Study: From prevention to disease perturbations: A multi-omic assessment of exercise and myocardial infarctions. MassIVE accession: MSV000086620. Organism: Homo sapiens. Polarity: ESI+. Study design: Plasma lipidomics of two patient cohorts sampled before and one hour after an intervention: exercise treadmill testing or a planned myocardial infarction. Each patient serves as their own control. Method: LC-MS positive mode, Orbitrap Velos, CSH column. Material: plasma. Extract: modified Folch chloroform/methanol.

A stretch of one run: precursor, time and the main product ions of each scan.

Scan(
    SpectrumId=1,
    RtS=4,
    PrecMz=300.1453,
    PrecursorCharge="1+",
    peaks={157.057: 16, 199.083: 26, 215.075: 30, 218.941: 16, 240.218: 54, 259.184: 22, 264.321: 21, 272.266: 19, 282.212: 72, 283.209: 100}
)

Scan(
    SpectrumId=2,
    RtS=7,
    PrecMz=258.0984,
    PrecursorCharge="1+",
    peaks={118.157: 28, 148.032: 24, 172.950: 34, 217.167: 24, 223.108: 33, 229.148: 18, 230.195: 14, 235.126: 20, 240.247: 100, 241.110: 36}
)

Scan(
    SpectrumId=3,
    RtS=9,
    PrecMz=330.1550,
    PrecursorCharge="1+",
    peaks={145.117: 18, 198.869: 13, 211.078: 16, 215.026: 18, 244.909: 17, 247.971: 16, 270.167: 24, 312.284: 66, 313.281: 38, 330.153: 100}
)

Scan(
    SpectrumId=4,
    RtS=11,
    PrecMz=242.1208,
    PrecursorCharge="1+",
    peaks={100.001: 18, 156.983: 47, 163.926: 28, 172.060: 22, 178.161: 23, 182.115: 90, 183.142: 44, 214.075: 55, 224.044: 20, 225.240: 100}
)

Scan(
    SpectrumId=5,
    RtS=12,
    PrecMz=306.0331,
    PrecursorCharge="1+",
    peaks={120.982: 20, 138.993: 29, 148.988: 13, 164.921: 5, 226.885: 2, 247.979: 1, 265.990: 6, 275.986: 4, 288.021: 1, 306.033: 100}
)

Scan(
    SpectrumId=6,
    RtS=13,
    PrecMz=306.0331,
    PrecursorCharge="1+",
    peaks={221.093: 25, 247.155: 14, 247.983: 28, 262.886: 19, 269.117: 26, 277.332: 21, 278.998: 40, 287.195: 36, 288.222: 100, 289.237: 51}
)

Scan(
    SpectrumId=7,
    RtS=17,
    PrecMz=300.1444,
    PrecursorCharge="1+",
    peaks={135.030: 19, 168.002: 23, 199.021: 26, 217.212: 14, 231.082: 13, 238.225: 25, 240.079: 14, 277.119: 22, 282.234: 100, 283.169: 99}
)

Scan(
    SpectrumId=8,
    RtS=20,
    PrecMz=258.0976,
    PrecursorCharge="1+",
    peaks={72.082: 21, 197.138: 15, 197.919: 27, 200.024: 40, 213.265: 26, 226.012: 18, 230.107: 23, 237.900: 26, 240.159: 100, 241.165: 86}
)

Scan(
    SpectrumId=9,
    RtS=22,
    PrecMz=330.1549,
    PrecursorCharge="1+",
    peaks={145.078: 47, 186.086: 100, 207.053: 31, 211.048: 27, 245.043: 49, 258.243: 26, 270.049: 29, 272.175: 44, 288.753: 49, 311.336: 62}
)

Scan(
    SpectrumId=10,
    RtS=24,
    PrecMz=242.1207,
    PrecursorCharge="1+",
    peaks={81.062: 36, 156.962: 42, 168.125: 29, 183.171: 30, 189.185: 51, 196.253: 71, 200.959: 29, 212.023: 30, 214.211: 78, 225.188: 100}
)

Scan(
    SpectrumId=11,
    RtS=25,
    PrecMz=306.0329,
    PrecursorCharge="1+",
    peaks={120.982: 17, 138.993: 29, 148.988: 13, 164.921: 4, 226.886: 3, 247.980: 2, 265.990: 6, 275.986: 4, 288.021: 1, 306.032: 100}
)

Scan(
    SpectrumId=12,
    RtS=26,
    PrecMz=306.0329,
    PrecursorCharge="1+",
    peaks={137.183: 20, 177.032: 18, 221.057: 60, 235.182: 18, 247.037: 25, 259.290: 37, 262.934: 29, 279.013: 49, 287.959: 100, 289.113: 45}
)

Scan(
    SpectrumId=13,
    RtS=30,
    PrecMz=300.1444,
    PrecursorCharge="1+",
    peaks={190.193: 11, 195.246: 10, 231.180: 17, 240.272: 17, 242.162: 17, 246.304: 10, 258.862: 16, 272.267: 37, 282.150: 90, 283.067: 100}
)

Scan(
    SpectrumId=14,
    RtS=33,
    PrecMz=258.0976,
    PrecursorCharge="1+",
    peaks={128.997: 25, 186.155: 18, 198.232: 11, 199.194: 15, 200.022: 37, 215.079: 23, 229.182: 14, 230.283: 15, 240.114: 93, 241.267: 100}
)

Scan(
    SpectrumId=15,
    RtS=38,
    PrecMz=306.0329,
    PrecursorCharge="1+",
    peaks={120.982: 20, 138.993: 30, 148.988: 14, 164.921: 5, 226.886: 3, 247.979: 2, 265.991: 7, 275.986: 4, 288.022: 1, 306.033: 100}
)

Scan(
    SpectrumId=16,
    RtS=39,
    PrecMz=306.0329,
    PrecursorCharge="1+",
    peaks={220.968: 82, 244.767: 64, 247.824: 67, 259.254: 43, 260.178: 48, 264.123: 67, 279.025: 77, 287.237: 47, 288.236: 100, 289.197: 68}
)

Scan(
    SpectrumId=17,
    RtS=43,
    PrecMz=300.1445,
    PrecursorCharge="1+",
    peaks={214.949: 10, 228.158: 16, 240.887: 7, 241.892: 7, 254.274: 7, 258.123: 11, 270.050: 16, 272.281: 16, 282.185: 26, 283.194: 100}
)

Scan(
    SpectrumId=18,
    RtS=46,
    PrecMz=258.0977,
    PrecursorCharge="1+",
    peaks={146.909: 18, 150.165: 21, 190.191: 15, 198.230: 41, 217.796: 18, 223.173: 19, 230.185: 17, 234.787: 20, 240.174: 100, 241.061: 78}
)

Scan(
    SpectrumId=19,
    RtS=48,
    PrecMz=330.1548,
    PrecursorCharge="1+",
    peaks={145.148: 31, 186.008: 100, 210.840: 57, 244.954: 51, 258.073: 50, 272.044: 36, 285.993: 27, 311.359: 60, 312.139: 70, 313.058: 50}
)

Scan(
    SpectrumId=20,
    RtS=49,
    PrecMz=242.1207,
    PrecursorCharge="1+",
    peaks={100.093: 11, 156.119: 23, 157.051: 39, 182.153: 100, 183.114: 28, 184.137: 7, 198.079: 13, 200.204: 7, 200.986: 49, 225.092: 17}
)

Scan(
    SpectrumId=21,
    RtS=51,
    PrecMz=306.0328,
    peaks={120.982: 9, 138.993: 13, 148.988: 6, 164.921: 4, 226.886: 1, 247.979: 1, 265.990: 3, 275.986: 1, 288.022: 1, 306.032: 100}
)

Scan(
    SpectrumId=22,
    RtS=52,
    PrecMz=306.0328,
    peaks={164.133: 24, 178.183: 28, 221.000: 52, 269.958: 32, 278.197: 23, 278.965: 50, 287.260: 60, 288.160: 100, 289.037: 34, 297.061: 25}
)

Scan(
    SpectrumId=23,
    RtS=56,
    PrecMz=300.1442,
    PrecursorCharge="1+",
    peaks={211.951: 14, 215.031: 19, 240.108: 34, 240.868: 23, 241.999: 13, 252.125: 10, 255.240: 11, 259.067: 38, 282.180: 100, 283.255: 17}
)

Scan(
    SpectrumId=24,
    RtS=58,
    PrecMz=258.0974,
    peaks={68.002: 15, 141.168: 14, 199.926: 14, 201.256: 19, 216.848: 53, 224.226: 25, 228.012: 13, 236.140: 12, 240.187: 100, 241.251: 66}
)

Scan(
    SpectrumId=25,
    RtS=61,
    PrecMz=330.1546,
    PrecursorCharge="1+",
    peaks={73.066: 35, 143.034: 28, 186.143: 81, 207.213: 31, 211.051: 73, 270.079: 25, 271.075: 28, 288.874: 30, 312.295: 100, 313.183: 67}
)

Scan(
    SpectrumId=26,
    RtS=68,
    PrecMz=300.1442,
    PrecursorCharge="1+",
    peaks={202.096: 15, 215.011: 14, 229.015: 15, 242.077: 14, 256.120: 16, 258.837: 14, 272.332: 47, 277.177: 24, 282.308: 35, 283.167: 100}
)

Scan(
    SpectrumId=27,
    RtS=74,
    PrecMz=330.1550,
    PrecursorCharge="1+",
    peaks={177.080: 24, 186.046: 93, 207.211: 22, 211.053: 24, 254.104: 22, 270.195: 33, 287.012: 21, 293.975: 29, 312.202: 89, 313.110: 100}
)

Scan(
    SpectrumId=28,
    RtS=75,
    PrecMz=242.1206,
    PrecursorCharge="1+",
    peaks={81.024: 17, 156.974: 42, 182.074: 44, 197.878: 22, 200.144: 19, 200.869: 22, 224.243: 100, 225.060: 40, 227.101: 19, 233.835: 18}
)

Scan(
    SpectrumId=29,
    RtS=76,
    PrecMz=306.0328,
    peaks={120.982: 8, 138.993: 12, 148.988: 6, 164.921: 3, 226.885: 2, 247.979: 1, 265.991: 3, 275.986: 2, 288.023: 1, 306.033: 100}
)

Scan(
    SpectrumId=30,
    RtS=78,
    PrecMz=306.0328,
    peaks={119.050: 44, 151.129: 41, 220.997: 44, 247.922: 35, 259.191: 40, 264.109: 44, 265.036: 32, 287.279: 44, 288.254: 84, 289.169: 100}
)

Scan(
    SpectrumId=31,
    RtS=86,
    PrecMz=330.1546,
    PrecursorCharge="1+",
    peaks={186.179: 60, 187.088: 27, 199.020: 23, 211.015: 33, 244.904: 25, 245.862: 29, 270.058: 41, 272.108: 51, 312.300: 66, 313.138: 100}
)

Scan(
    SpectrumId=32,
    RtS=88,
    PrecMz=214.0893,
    peaks={154.164: 11, 156.169: 29, 158.097: 100, 168.141: 36, 172.941: 13, 180.169: 8, 183.009: 8, 186.168: 12, 196.197: 33, 197.192: 13}
)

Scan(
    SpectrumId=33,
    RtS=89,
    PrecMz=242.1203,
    peaks={81.084: 14, 156.896: 13, 170.100: 18, 182.099: 34, 183.088: 11, 196.207: 58, 197.986: 23, 200.919: 32, 224.132: 100, 225.057: 22}
)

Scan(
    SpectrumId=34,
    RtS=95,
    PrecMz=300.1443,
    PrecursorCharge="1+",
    peaks={93.055: 7, 199.852: 7, 237.195: 8, 241.146: 21, 242.067: 36, 264.196: 9, 264.864: 13, 272.230: 14, 282.281: 46, 283.299: 100}
)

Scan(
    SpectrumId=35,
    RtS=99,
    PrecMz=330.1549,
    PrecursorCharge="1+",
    peaks={145.122: 26, 186.210: 100, 187.078: 31, 207.099: 30, 244.976: 37, 258.100: 49, 270.129: 43, 288.901: 26, 311.956: 89, 312.968: 31}
)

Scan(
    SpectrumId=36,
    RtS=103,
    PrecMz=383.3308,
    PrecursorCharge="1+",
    peaks={157.175: 16, 213.125: 25, 257.267: 20, 271.313: 19, 284.902: 15, 323.035: 25, 324.059: 16, 325.119: 22, 327.156: 21, 365.215: 100}
)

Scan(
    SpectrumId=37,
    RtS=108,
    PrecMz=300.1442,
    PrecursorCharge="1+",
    peaks={199.989: 9, 214.866: 12, 232.915: 12, 237.910: 9, 239.868: 14, 243.045: 10, 257.103: 13, 257.871: 20, 265.226: 12, 283.256: 100}
)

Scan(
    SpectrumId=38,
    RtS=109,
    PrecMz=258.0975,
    peaks={168.177: 17, 172.186: 26, 188.016: 9, 198.104: 12, 199.162: 21, 199.966: 20, 216.086: 9, 217.038: 29, 239.944: 100, 240.989: 54}
)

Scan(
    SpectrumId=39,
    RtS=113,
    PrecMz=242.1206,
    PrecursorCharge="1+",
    peaks={123.159: 26, 134.085: 20, 157.021: 39, 182.175: 69, 196.223: 53, 197.247: 49, 197.972: 33, 222.944: 43, 224.160: 100, 225.158: 22}
)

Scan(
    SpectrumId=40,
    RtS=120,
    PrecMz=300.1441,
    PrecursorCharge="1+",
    peaks={156.952: 27, 168.184: 16, 214.874: 22, 235.838: 13, 258.106: 29, 264.047: 18, 272.267: 15, 281.131: 31, 282.144: 100, 283.212: 93}
)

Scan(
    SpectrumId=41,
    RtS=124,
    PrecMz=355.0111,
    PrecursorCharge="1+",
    peaks={239.052: 5, 247.102: 10, 266.012: 14, 267.074: 14, 293.099: 43, 294.926: 59, 308.966: 100, 310.020: 76, 310.988: 66, 336.939: 68}
)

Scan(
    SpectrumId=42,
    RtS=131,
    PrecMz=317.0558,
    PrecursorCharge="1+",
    peaks={270.990: 100, 288.990: 38, 298.985: 71, 317.057: 14}
)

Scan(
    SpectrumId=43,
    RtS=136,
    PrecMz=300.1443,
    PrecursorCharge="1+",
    peaks={228.119: 12, 254.191: 14, 255.249: 18, 256.080: 47, 271.144: 17, 272.158: 15, 281.159: 13, 282.200: 58, 283.135: 100, 285.172: 11}
)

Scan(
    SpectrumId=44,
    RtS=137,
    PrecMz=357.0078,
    peaks={184.024: 33, 310.969: 39, 313.104: 39, 314.189: 25, 315.164: 27, 325.137: 26, 338.156: 35, 339.172: 81, 340.128: 100, 348.788: 45}
)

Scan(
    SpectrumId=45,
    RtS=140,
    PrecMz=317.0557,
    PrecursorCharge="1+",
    peaks={122.088: 15, 201.014: 21, 257.102: 8, 271.106: 91, 288.110: 15, 289.093: 37, 298.068: 30, 299.006: 100, 300.060: 8, 301.096: 17}
)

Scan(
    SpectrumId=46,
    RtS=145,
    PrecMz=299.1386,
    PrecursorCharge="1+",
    peaks={199.171: 69, 235.113: 24, 239.223: 30, 240.975: 22, 253.267: 35, 257.208: 17, 267.132: 45, 271.117: 28, 281.219: 100, 282.310: 43}
)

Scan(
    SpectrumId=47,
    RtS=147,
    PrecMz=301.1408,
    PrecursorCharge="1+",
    peaks={171.081: 4, 241.241: 6, 242.258: 7, 245.047: 22, 255.094: 37, 257.083: 27, 269.135: 21, 273.017: 6, 283.181: 100, 284.215: 32}
)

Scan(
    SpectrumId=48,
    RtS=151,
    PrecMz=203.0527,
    peaks={116.077: 12, 118.096: 16, 142.898: 98, 149.921: 11, 157.099: 36, 159.107: 28, 161.098: 11, 162.007: 90, 171.068: 41, 185.127: 100}
)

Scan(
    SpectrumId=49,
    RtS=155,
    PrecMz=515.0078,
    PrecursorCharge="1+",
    peaks={104.992: 32, 186.995: 100, 268.998: 51}
)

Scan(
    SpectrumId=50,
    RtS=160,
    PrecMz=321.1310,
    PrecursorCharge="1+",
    peaks={187.108: 59, 233.014: 56, 238.995: 97, 247.168: 20, 257.026: 17, 260.988: 49, 275.122: 38, 277.140: 100, 289.123: 19, 303.231: 51}
)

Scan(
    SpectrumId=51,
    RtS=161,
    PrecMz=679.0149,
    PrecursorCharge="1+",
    peaks={104.992: 10, 128.953: 5, 133.086: 2, 186.995: 46, 268.998: 100, 661.498: 4}
)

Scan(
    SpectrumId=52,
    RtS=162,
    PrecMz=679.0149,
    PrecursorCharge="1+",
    peaks={433.016: 9, 514.923: 100, 596.855: 28, 620.954: 7, 634.774: 10, 643.626: 4, 647.168: 20, 649.519: 5, 661.452: 37, 662.398: 15}
)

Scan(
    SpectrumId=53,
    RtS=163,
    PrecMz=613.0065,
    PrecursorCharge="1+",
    peaks={327.335: 15, 358.119: 11, 530.996: 32, 551.135: 9, 553.220: 25, 554.789: 23, 568.971: 39, 581.248: 100, 595.323: 12, 604.843: 9}
)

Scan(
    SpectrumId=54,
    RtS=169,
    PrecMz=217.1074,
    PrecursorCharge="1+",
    peaks={111.045: 11, 129.025: 8, 155.050: 92, 173.063: 94, 199.056: 100}
)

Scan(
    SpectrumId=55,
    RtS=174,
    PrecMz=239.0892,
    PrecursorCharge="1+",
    peaks={104.992: 3, 133.086: 3, 148.990: 1, 179.109: 1, 181.083: 2, 193.122: 13, 221.117: 20, 229.924: 9, 233.162: 1, 239.089: 100}
)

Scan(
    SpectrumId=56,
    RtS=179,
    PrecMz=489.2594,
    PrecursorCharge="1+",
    peaks={327.256: 34, 328.217: 19, 368.040: 19, 406.846: 42, 428.304: 19, 428.966: 51, 431.028: 45, 471.229: 100, 472.178: 41, 480.797: 40}
)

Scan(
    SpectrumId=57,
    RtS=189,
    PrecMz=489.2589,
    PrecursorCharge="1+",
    peaks={407.059: 56, 415.252: 39, 428.854: 78, 429.939: 32, 430.972: 33, 447.861: 31, 470.569: 63, 471.284: 100, 472.069: 33, 480.904: 55}
)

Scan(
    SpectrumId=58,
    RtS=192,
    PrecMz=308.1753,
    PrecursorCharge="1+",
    peaks={102.087: 14, 129.060: 62, 171.145: 48, 176.097: 100, 218.170: 78, 222.871: 8, 249.217: 9, 289.252: 7, 290.188: 28, 291.256: 8}
)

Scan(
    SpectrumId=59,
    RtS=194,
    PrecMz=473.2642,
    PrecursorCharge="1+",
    peaks={390.917: 36, 412.391: 22, 413.141: 54, 415.221: 56, 417.187: 28, 428.816: 41, 437.219: 24, 454.234: 48, 455.288: 100, 464.302: 22}
)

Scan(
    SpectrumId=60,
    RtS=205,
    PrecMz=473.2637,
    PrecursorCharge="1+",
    peaks={175.068: 16, 339.148: 38, 354.956: 37, 405.451: 21, 415.229: 100, 419.750: 16, 423.000: 25, 427.305: 23, 446.282: 21, 455.458: 28}
)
